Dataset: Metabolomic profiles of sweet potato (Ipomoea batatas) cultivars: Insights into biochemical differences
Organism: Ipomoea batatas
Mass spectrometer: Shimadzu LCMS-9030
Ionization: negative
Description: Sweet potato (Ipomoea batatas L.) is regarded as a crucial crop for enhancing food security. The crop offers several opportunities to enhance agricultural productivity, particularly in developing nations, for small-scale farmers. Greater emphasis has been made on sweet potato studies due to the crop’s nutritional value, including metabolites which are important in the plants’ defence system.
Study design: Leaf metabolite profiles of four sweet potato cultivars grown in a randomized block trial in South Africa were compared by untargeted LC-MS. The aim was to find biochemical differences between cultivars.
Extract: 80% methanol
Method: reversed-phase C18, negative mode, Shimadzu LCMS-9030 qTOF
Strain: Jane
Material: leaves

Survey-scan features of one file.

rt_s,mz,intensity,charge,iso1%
217,531.4467,1.3e3,-,-
217,353.2110,1.2e3,-,-
217,731.2776,1.2e3,-,-
217,852.2125,2.5e3,-,-
217,338.9753,2.0e3,-,-
217,531.8595,1.7e3,-,-
217,532.7113,1.6e3,-,-
217,531.7199,1.5e3,-,-
217,609.1461,1.5e3,-,-
217,531.5134,1.4e3,-,-
217,599.1036,1.2e3,-,-
218,515.1229,4.3e3,-,-
218,531.6986,1.8e3,-,-
218,427.1243,1.7e3,-,-
218,434.6062,1.5e3,-,-
218,137.0239,1.4e3,-,-
218,574.1294,1.2e3,-,-
218,532.6321,1.2e3,-,-
218,384.1011,1.2e3,-,-
218,399.1299,4.2e3,1,19
218,805.1308,4.1e3,-,-
218,769.2064,2.4e3,1,41
218,531.9025,2.2e3,-,-
218,531.8340,2.0e3,-,-
218,531.9881,1.8e3,2,71
218,455.0998,1.4e3,-,-
218,765.1893,1.4e3,1,59
218,387.2696,1.3e3,-,-
218,573.1264,2.0e3,-,-
218,915.2214,1.5e3,-,-
218,653.1750,1.4e3,-,-
218,531.9347,1.4e3,-,-
218,619.1234,1.4e3,-,-
218,532.7374,1.3e3,-,-
218,533.6819,1.1e3,-,-
218,777.2616,1.9e3,-,-
218,618.1200,1.6e3,-,-
218,532.6827,1.6e3,-,-
219,651.2703,2.5e3,1,39
219,941.2706,1.8e3,-,-
219,532.7633,1.5e3,1,47
219,322.1048,1.5e3,-,-
219,531.6500,1.4e3,-,-
219,639.1561,1.2e3,-,-
219,739.1399,1.2e3,-,-
219,629.0868,2.9e3,1,33
219,531.7328,2.2e3,-,-
219,532.0299,1.9e3,-,-
219,745.2364,1.8e3,1,66
219,741.2619,1.5e3,-,-
219,578.1606,1.3e3,-,-
219,353.1852,1.3e3,-,-
219,390.1749,1.3e3,-,-
219,246.0772,1.2e3,-,-
219,353.1935,1.9e3,-,-
219,919.2890,1.6e3,1,44
219,896.2160,1.4e3,-,-
219,999.2813,1.4e3,-,-
219,532.2655,3.2e3,-,-
219,455.1541,3.0e3,-,-
219,797.3238,2.4e3,1,58
219,531.3852,2.1e3,-,-
219,531.8069,1.9e3,-,-
219,693.2800,1.2e3,-,-
219,767.2432,1.2e3,-,-
219,341.0899,2.4e3,-,-
219,485.1362,2.4e3,1,36
219,532.2977,2.0e3,-,-
219,489.1300,1.2e3,-,-
220,523.1135,1.6e3,-,-
220,883.2396,1.5e3,-,-
220,577.1572,3.3e3,-,-
220,467.1597,3.1e3,-,-
220,898.2132,2.3e3,-,-
220,691.2654,2.1e3,1,44
220,866.1991,2.0e3,-,-
220,873.2123,1.6e3,-,-
220,491.1403,2.4e3,1,32
220,531.3564,2.1e3,-,-
220,692.1624,1.9e3,-,-
220,601.1252,1.5e3,-,-
220,532.6551,1.4e3,-,-
220,379.0673,1.4e3,-,-
220,902.2409,1.1e3,-,-
220,531.7607,1.9e3,-,-
220,866.2081,1.8e3,-,-
220,761.1974,1.4e3,-,-
220,686.1736,1.1e3,-,-
221,759.2606,4.5e3,1,43
221,865.1856,2.1e3,-,-
221,911.1909,1.4e3,-,-
221,638.2452,1.3e3,-,-
221,531.4129,1.2e3,-,-
221,635.1752,1.2e3,-,-
221,531.8806,1.1e3,-,-
221,903.2193,1.7e3,-,-
221,626.1889,1.4e3,-,-
221,600.1383,1.2e3,-,-
221,473.1307,2.7e3,1,32
221,551.1776,2.6e3,-,-
